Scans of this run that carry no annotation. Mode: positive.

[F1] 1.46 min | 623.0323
623.031/100,
558.017/28,
540.006/70,
477.989/42,
475.993/28,
455.988/26,
413.977/24,
393.971/39,
351.960/18,
331.953/22

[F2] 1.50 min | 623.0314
623.032/100,
558.018/25,
540.007/79,
477.990/40,
475.994/29,
455.988/23,
415.974/19,
413.976/23,
393.970/40,
331.953/31

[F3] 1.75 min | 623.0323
623.030/100,
558.017/25,
540.007/79,
477.989/44,
475.994/30,
455.988/24,
415.972/22,
413.977/24,
393.969/38,
331.954/20

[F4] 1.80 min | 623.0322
623.031/100,
558.018/32,
540.007/84,
477.989/46,
475.993/36,
455.989/28,
415.972/22,
413.976/32,
393.970/44,
331.954/26

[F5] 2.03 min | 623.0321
623.031/100,
558.016/22,
540.007/75,
477.989/44,
475.994/28,
455.987/26,
415.971/20,
413.977/25,
393.970/37,
331.954/22

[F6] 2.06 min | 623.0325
623.031/100,
558.018/31,
540.007/86,
477.990/47,
475.994/32,
455.988/32,
415.973/24,
413.977/30,
393.971/45,
331.954/25

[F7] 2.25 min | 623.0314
623.031/100,
558.017/32,
540.006/80,
477.990/40,
475.994/32,
455.987/31,
415.972/21,
413.975/23,
393.971/41,
331.953/27

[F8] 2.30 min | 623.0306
623.030/100,
558.017/25,
540.007/70,
477.989/40,
475.994/31,
455.986/27,
415.973/21,
413.978/30,
393.970/34,
331.954/25

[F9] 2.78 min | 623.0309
623.031/100,
558.018/32,
540.007/70,
477.990/45,
475.995/29,
455.989/25,
415.972/21,
413.977/26,
393.971/39,
331.954/25

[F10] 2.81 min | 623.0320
623.032/100,
558.016/29,
540.007/76,
477.989/37,
475.993/28,
455.988/24,
415.973/15,
413.977/24,
393.970/41,
331.953/23

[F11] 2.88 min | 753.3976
753.398/100,
481.227/8,
350.204/7,
263.172/10,
131.082/9,
114.055/5,
105.102/15,
88.076/10,
86.060/11

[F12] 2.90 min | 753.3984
753.398/100,
481.227/9,
350.205/9,
263.171/10,
244.093/5,
131.081/11,
113.071/5,
105.102/15,
88.076/11,
86.060/14

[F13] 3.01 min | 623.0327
623.032/100,
558.018/29,
540.006/78,
477.989/37,
475.995/28,
455.988/32,
415.972/21,
413.976/25,
393.970/38,
331.954/27

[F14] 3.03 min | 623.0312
623.032/100,
558.017/35,
540.006/90,
477.990/46,
475.994/35,
455.988/33,
413.977/24,
393.971/38,
331.953/28,
289.944/23

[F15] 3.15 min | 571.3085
571.307/17,
243.134/6,
231.116/11,
230.113/100,
216.143/5,
215.139/34,
213.086/6,
133.061/5,
72.081/5,
70.065/20

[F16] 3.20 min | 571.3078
571.306/18,
243.135/6,
231.116/10,
230.113/100,
215.139/40,
213.087/10,
197.128/5,
133.061/6,
72.081/5,
70.065/21

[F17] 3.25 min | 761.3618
761.361/100,
753.397/4,
441.194/4,
277.085/5,
247.176/7,
244.165/15,
217.133/5,
70.065/3

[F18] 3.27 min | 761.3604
761.360/100,
753.395/4,
489.190/4,
441.193/5,
277.085/5,
247.176/6,
244.166/11,
217.133/6

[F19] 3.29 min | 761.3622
761.361/100,
753.400/4,
489.188/3,
441.193/3,
277.085/3,
247.176/8,
244.165/10,
217.134/5,
105.102/4

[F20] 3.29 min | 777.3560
777.356/100,
655.253/4,
374.161/16,
356.151/5,
288.133/4,
287.129/39

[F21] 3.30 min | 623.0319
623.032/100,
558.018/26,
540.006/76,
477.990/42,
475.994/32,
455.988/28,
415.973/18,
413.978/24,
393.971/45,
331.954/31

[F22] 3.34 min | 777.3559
777.356/100,
655.250/4,
374.162/16,
356.151/6,
288.132/4,
287.129/33,
263.171/3

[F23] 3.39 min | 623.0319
623.031/100,
558.018/28,
540.006/77,
477.990/48,
475.995/32,
455.987/29,
415.974/19,
413.976/22,
393.971/41,
331.954/23

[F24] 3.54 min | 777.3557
777.356/100,
655.249/4,
505.186/3,
441.191/4,
399.220/3,
375.165/3,
374.162/17,
356.151/6,
288.132/3,
287.129/36

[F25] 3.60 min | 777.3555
777.356/100,
759.347/3,
655.250/4,
505.184/3,
441.193/3,
374.162/18,
356.152/5,
288.133/4,
287.129/36,
263.172/3

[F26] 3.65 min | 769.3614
766.402/9,
763.363/9,
762.364/32,
761.361/100,
755.402/19,
754.402/36,
753.397/55,
385.245/32,
287.129/19,
215.139/27

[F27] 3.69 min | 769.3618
763.367/7,
762.363/33,
761.361/100,
755.404/17,
754.401/29,
753.398/45,
385.244/18,
374.163/8,
287.129/17,
215.138/16

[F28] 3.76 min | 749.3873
739.413/9,
738.406/40,
737.403/100,
481.226/9,
465.233/9,
350.204/13,
334.207/16,
263.171/9,
247.177/12,
244.165/11

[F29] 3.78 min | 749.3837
747.359/5,
739.408/10,
738.406/34,
737.403/100,
481.227/5,
465.230/7,
350.204/5,
334.210/9,
247.176/7,
244.166/6

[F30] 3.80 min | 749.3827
739.409/8,
738.407/36,
737.402/100,
465.230/6,
334.209/8,
247.176/7,
244.165/4

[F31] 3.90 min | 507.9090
489.192/6,
465.232/4,
382.187/12,
381.687/34,
381.184/100,
369.706/7,
369.204/26,
354.135/7,
131.082/6,
86.060/22

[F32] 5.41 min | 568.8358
568.836/29,
468.245/9,
339.202/7,
231.116/11,
230.113/100,
226.117/15,
213.086/8,
129.102/7,
86.096/5,
70.065/18

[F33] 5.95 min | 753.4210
753.420/31,
751.369/15,
653.360/33,
344.180/100,
340.162/18,
229.154/14,
227.102/26,
217.133/20,
215.138/68,
70.065/20

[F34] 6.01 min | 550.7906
550.790/9,
337.222/11,
263.138/10,
235.144/12,
231.116/11,
230.113/100,
183.149/11,
155.081/15,
136.075/16,
70.065/29

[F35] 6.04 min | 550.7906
550.790/11,
337.222/15,
263.139/13,
235.143/12,
231.116/12,
230.113/100,
183.148/13,
155.081/11,
136.074/16,
70.065/31

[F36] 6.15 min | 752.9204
752.921/50,
654.363/19,
653.362/54,
453.246/18,
340.161/29,
316.186/13,
226.118/19,
216.142/11,
215.138/100,
70.064/11

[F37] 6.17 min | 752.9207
752.921/35,
654.364/12,
653.360/38,
453.245/16,
340.162/26,
316.187/11,
226.118/15,
216.141/10,
215.138/100,
70.065/14

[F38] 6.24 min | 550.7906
337.223/12,
263.138/10,
235.143/10,
231.116/10,
230.113/100,
217.133/10,
183.148/11,
155.081/11,
136.075/16,
70.065/29

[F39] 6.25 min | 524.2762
524.276/4,
425.708/7,
425.208/16,
225.026/4,
224.032/10,
223.029/100,
205.019/7,
199.143/4,
171.149/5,
70.065/7

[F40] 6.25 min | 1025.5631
1025.565/100,
828.431/14,
827.428/31,
781.459/8,
584.327/10,
583.323/30,
455.265/15,
355.161/5,
342.181/14,
245.113/10

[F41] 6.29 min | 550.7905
337.224/16,
263.138/11,
235.144/13,
231.116/11,
230.113/100,
217.133/11,
183.149/14,
155.081/14,
136.075/19,
70.065/34

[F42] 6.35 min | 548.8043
337.223/15,
263.139/11,
245.128/9,
235.144/12,
230.113/100,
217.133/10,
183.148/12,
155.081/14,
136.075/19,
70.065/30

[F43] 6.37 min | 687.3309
687.332/59,
678.820/8,
440.251/23,
288.118/11,
230.156/11,
229.154/100,
217.082/23,
212.103/18,
167.080/6,
70.065/25

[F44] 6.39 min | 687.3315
687.331/49,
679.327/6,
534.219/6,
440.250/23,
288.118/11,
230.157/13,
229.155/100,
217.081/19,
212.102/14,
70.065/26

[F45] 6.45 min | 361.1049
361.107/100,
343.097/6,
317.114/5,
316.109/14,
316.054/5,
315.050/12,
268.053/6,
249.090/6,
116.070/5,
70.065/6

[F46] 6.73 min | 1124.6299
1124.634/100,
927.500/16,
926.497/30,
781.460/11,
584.327/7,
583.324/25,
472.240/6,
455.265/10,
344.182/11,
342.181/10

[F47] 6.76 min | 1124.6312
1124.634/100,
927.501/19,
926.498/35,
782.465/6,
781.460/14,
584.328/8,
583.324/26,
455.265/9,
344.181/12,
342.180/10

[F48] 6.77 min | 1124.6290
1124.634/100,
927.499/17,
926.496/31,
782.462/6,
781.459/12,
584.326/7,
583.324/23,
455.264/9,
344.181/11,
342.180/10

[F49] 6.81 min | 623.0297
623.031/100,
558.017/26,
540.006/70,
477.991/41,
475.991/22,
455.986/28,
415.972/20,
413.977/25,
393.970/32,
331.953/20

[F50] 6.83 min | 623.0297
623.031/100,
558.016/26,
540.006/71,
477.989/36,
475.993/29,
455.986/22,
415.973/20,
413.977/22,
393.969/42,
331.954/19

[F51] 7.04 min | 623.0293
623.030/100,
558.018/32,
540.004/75,
477.989/36,
475.995/27,
455.987/24,
415.972/24,
413.978/27,
393.970/37,
331.953/24

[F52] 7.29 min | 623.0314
623.031/100,
558.017/30,
540.006/77,
477.989/43,
475.992/33,
455.988/31,
413.977/20,
393.971/46,
351.959/18,
331.953/28

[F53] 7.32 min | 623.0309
623.031/100,
558.015/24,
540.005/69,
477.989/36,
475.994/25,
455.989/20,
415.973/19,
413.975/20,
393.969/28,
331.953/18

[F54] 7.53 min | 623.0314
623.031/100,
558.016/27,
540.006/79,
477.990/40,
475.994/30,
455.987/25,
415.971/20,
413.976/24,
393.971/46,
331.954/24

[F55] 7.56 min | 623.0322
623.030/100,
558.020/22,
540.006/73,
477.989/38,
475.995/28,
455.987/20,
415.974/20,
413.976/17,
393.970/37,
331.953/23

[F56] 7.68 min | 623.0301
623.030/100,
558.016/26,
540.007/76,
477.988/44,
475.994/28,
455.986/25,
413.975/27,
393.969/45,
351.961/19,
331.953/27

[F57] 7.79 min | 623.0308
623.031/100,
558.017/24,
540.005/68,
477.990/36,
475.992/29,
455.987/24,
413.975/25,
393.969/32,
351.961/18,
331.955/19

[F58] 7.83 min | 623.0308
623.031/100,
558.016/30,
540.007/80,
477.988/52,
475.992/33,
455.987/32,
415.973/23,
413.978/28,
393.970/42,
331.954/25

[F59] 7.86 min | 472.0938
472.095/16,
458.069/6,
430.075/100,
412.064/59,
408.079/14,
384.069/79,
356.075/7,
343.065/7

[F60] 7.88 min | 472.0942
472.096/34,
458.068/8,
454.088/10,
436.071/7,
430.074/100,
412.063/61,
409.083/6,
408.079/32,
384.069/88,
356.075/10

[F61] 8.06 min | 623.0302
623.030/100,
558.017/25,
540.006/62,
477.989/35,
475.993/26,
455.988/21,
415.972/17,
413.975/19,
393.969/37,
331.953/22

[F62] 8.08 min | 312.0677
312.068/67,
294.059/6,
268.059/6,
267.067/18,
266.063/100,
238.068/9,
223.044/3,
205.088/6

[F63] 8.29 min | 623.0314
623.031/100,
558.017/29,
540.006/71,
477.989/41,
475.994/26,
455.988/24,
415.974/22,
413.978/23,
393.970/44,
331.954/21

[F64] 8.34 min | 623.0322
623.031/100,
558.017/32,
540.007/77,
477.991/37,
475.994/29,
455.988/26,
415.972/23,
413.978/22,
393.971/41,
331.954/27

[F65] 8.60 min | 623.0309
623.031/100,
558.016/30,
540.005/63,
477.991/30,
475.993/24,
455.987/27,
415.974/18,
413.977/23,
393.971/32,
331.953/21

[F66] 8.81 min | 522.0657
522.067/100,
477.065/9,
476.062/27,
458.053/7,
443.081/11,
431.080/18,
430.073/24,
429.067/13,
413.071/10,
412.065/8

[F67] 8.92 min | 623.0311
623.031/100,
558.018/32,
540.006/79,
477.989/47,
475.993/22,
455.988/28,
415.972/20,
413.977/26,
393.969/33,
331.953/21

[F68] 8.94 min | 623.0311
623.030/100,
558.019/23,
540.007/69,
477.989/41,
475.994/28,
455.987/31,
415.972/20,
393.971/37,
351.959/21,
331.954/24

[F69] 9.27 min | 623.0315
623.031/100,
621.416/68,
558.018/29,
540.006/80,
477.990/44,
475.994/32,
455.988/29,
413.977/27,
393.971/52,
331.953/24

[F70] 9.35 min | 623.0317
623.032/100,
621.417/36,
558.015/24,
540.006/70,
477.989/41,
475.993/27,
455.988/27,
413.978/19,
393.971/38,
331.953/23

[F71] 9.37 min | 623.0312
623.030/100,
621.418/35,
558.017/37,
540.006/91,
477.991/61,
475.994/45,
455.988/38,
413.976/36,
393.970/49,
331.953/37

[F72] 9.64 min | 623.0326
623.032/100,
558.017/24,
540.006/78,
477.989/43,
475.992/22,
455.988/28,
415.973/24,
413.977/30,
393.970/38,
289.943/22

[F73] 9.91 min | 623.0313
623.032/100,
558.018/27,
540.007/75,
477.990/37,
475.995/32,
455.989/29,
413.978/25,
393.969/32,
331.955/23,
289.943/17

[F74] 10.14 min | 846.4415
437.193/37,
433.243/6,
432.237/19,
416.214/13,
415.211/52,
281.139/11,
147.066/6,
135.080/39,
120.088/8,
119.086/100

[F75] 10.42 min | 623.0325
623.031/100,
558.017/31,
540.005/77,
477.989/40,
475.994/25,
455.986/24,
415.972/19,
413.977/22,
393.971/35,
331.954/24

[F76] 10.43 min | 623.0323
623.031/100,
558.017/27,
540.007/65,
477.990/35,
475.995/26,
455.989/23,
413.976/23,
393.971/36,
351.959/18,
331.954/23

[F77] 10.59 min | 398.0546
263.003/5,
262.010/15,
261.007/100,
245.984/18,
227.018/26,
214.012/5,
213.002/7,
211.997/24,
199.025/38,
171.031/5

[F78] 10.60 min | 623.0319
623.032/100,
558.017/25,
540.007/66,
477.989/39,
475.995/29,
455.988/30,
415.972/21,
413.978/29,
393.970/41,
331.954/20

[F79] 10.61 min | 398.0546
263.003/7,
262.010/12,
261.007/100,
245.984/15,
227.019/18,
214.012/4,
213.002/6,
211.995/20,
199.024/36,
171.030/4

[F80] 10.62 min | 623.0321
623.032/100,
558.018/28,
540.007/67,
477.991/38,
475.994/27,
455.988/21,
413.976/19,
393.971/38,
331.954/18,
289.943/18

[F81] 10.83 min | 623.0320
623.031/100,
558.018/25,
540.006/70,
477.990/43,
475.993/31,
455.989/26,
415.974/19,
413.978/26,
393.971/36,
331.953/22

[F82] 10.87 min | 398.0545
263.003/8,
262.010/11,
261.007/100,
245.984/19,
230.997/9,
227.020/26,
213.002/8,
211.996/26,
199.025/42,
171.030/6

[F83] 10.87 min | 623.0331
623.030/100,
558.018/30,
540.005/82,
477.989/44,
475.994/31,
455.988/27,
415.973/22,
413.976/24,
393.970/46,
331.953/25

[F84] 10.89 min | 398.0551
263.003/8,
262.010/13,
261.007/100,
245.984/17,
230.997/21,
227.019/26,
213.003/7,
211.996/27,
203.000/6,
199.024/44

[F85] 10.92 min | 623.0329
623.031/100,
558.015/25,
540.007/70,
477.990/38,
475.992/30,
455.988/26,
393.970/37,
367.137/36,
331.954/24,
281.100/45

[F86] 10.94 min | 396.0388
261.006/38,
258.991/15,
232.993/11,
232.000/11,
230.996/100,
227.020/10,
215.974/9,
211.996/8,
203.001/26,
199.024/11

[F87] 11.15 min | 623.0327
623.031/100,
558.017/35,
540.006/78,
477.990/44,
475.993/30,
455.989/26,
393.971/42,
367.137/30,
331.953/30,
281.099/34

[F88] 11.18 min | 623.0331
623.031/100,
558.016/36,
540.007/81,
477.989/49,
475.993/30,
455.987/37,
413.975/27,
393.970/46,
331.953/32,
281.100/25

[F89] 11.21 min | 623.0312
623.032/100,
558.017/22,
540.007/65,
477.990/32,
475.993/27,
455.988/30,
415.973/19,
413.977/23,
393.971/37,
331.954/24

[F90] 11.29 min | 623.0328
623.031/100,
558.017/25,
540.006/72,
477.988/40,
475.992/35,
455.987/28,
415.974/22,
413.977/21,
393.972/37,
331.953/20

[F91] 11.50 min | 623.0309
623.032/100,
558.016/27,
540.006/81,
477.989/39,
475.993/37,
455.988/26,
413.976/25,
393.971/36,
331.954/29,
289.943/22

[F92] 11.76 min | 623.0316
623.031/100,
558.016/33,
540.006/68,
477.989/35,
475.995/25,
455.987/23,
415.971/22,
413.976/26,
393.969/37,
331.952/22

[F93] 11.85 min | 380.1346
380.134/24,
168.996/10,
167.994/100,
99.044/5,
95.086/6

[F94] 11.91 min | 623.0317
623.031/100,
558.018/34,
540.007/82,
477.989/43,
475.993/29,
455.988/28,
415.973/24,
413.978/27,
393.970/40,
331.955/23

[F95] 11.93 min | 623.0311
623.032/100,
558.017/27,
540.006/67,
477.990/40,
475.992/25,
455.988/28,
413.977/22,
393.970/38,
351.961/19,
331.954/25

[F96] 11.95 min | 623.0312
623.033/100,
558.019/24,
540.005/84,
477.990/55,
475.995/31,
455.990/28,
415.973/21,
413.978/25,
393.971/43,
331.954/22

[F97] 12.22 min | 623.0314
623.031/100,
558.016/30,
540.006/84,
477.990/43,
475.994/31,
455.989/29,
413.978/24,
393.971/42,
351.960/18,
331.954/26

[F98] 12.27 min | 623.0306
623.030/100,
558.016/29,
540.007/80,
477.990/37,
475.995/28,
455.988/24,
413.976/20,
393.970/34,
331.954/20,
289.943/17

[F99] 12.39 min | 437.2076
437.208/100,
307.138/50,
298.132/37,
297.064/22,
279.106/17,
279.054/26,
261.043/38,
235.064/13,
204.980/17,
195.012/20

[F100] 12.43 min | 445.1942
351.088/17,
307.119/15,
306.119/100,
278.087/76,
250.056/47,
222.024/14,
220.953/14,
193.992/19,
149.023/33,
105.033/23

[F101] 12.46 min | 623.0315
623.032/100,
558.019/25,
540.007/72,
477.989/37,
475.994/28,
455.989/27,
415.972/19,
413.975/27,
393.971/38,
331.955/23

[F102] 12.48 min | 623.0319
623.031/100,
558.017/22,
540.006/70,
477.990/35,
475.994/25,
455.989/28,
415.973/20,
413.976/22,
393.971/32,
331.953/20

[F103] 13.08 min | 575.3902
301.140/12,
298.243/15,
297.240/100,
295.188/5

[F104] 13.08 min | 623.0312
623.031/100,
558.017/27,
540.006/68,
477.991/35,
475.994/26,
455.988/25,
415.972/22,
413.974/25,
393.970/33,
331.953/25

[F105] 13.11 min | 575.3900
301.141/13,
298.243/14,
297.240/100,
295.188/4

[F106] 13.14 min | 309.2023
309.203/100,
221.150/2

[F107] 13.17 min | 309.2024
309.203/100,
221.149/2

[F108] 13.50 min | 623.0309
623.031/100,
558.018/28,
540.006/66,
477.989/41,
475.991/29,
455.986/31,
415.973/18,
413.977/22,
393.969/34,
331.953/25

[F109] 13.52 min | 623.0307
623.031/100,
558.017/31,
540.005/74,
477.992/46,
475.993/35,
455.986/26,
415.972/24,
413.975/23,
393.971/39,
331.953/29

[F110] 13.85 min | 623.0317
623.031/100,
558.019/24,
540.007/77,
477.989/44,
475.993/27,
455.988/26,
413.978/22,
393.971/37,
351.959/21,
331.953/29

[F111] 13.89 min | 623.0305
623.032/100,
558.017/34,
540.006/82,
477.990/47,
475.994/34,
455.987/28,
415.972/27,
413.976/23,
393.973/38,
331.952/23

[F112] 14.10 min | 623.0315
623.031/100,
558.018/26,
540.006/66,
477.990/37,
475.992/22,
455.988/25,
415.971/18,
413.977/23,
393.970/28,
331.954/19

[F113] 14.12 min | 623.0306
623.031/100,
558.017/26,
540.006/83,
477.989/44,
475.994/29,
455.987/23,
413.978/29,
393.969/38,
351.959/20,
331.954/23

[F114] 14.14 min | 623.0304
623.032/100,
558.019/29,
540.007/77,
477.990/43,
475.993/31,
455.986/25,
415.972/18,
413.977/30,
393.971/37,
331.954/31

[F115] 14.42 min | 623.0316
623.031/100,
558.017/29,
540.006/80,
477.988/47,
475.993/32,
455.987/31,
413.977/28,
393.969/43,
351.959/22,
331.953/29

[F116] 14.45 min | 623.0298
623.030/100,
558.016/28,
540.008/76,
477.991/40,
475.992/35,
455.987/27,
415.971/19,
413.977/27,
393.971/45,
331.953/19

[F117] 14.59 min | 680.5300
515.896/5,
515.395/8,
354.270/16,
353.266/100,
350.760/5,
350.258/13,
231.144/4,
115.085/5

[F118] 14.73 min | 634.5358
354.269/19,
353.266/100,
305.263/8,
304.260/41

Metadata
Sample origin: Burkholderia cenocepacia
Mass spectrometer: impact II
Preparation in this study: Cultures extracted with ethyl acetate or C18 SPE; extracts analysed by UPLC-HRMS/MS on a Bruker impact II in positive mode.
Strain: J2315
Genotype: wild type
Extract: C18 SPE
Method: positive mode, impact II
Medium: M9 minimal medium
Data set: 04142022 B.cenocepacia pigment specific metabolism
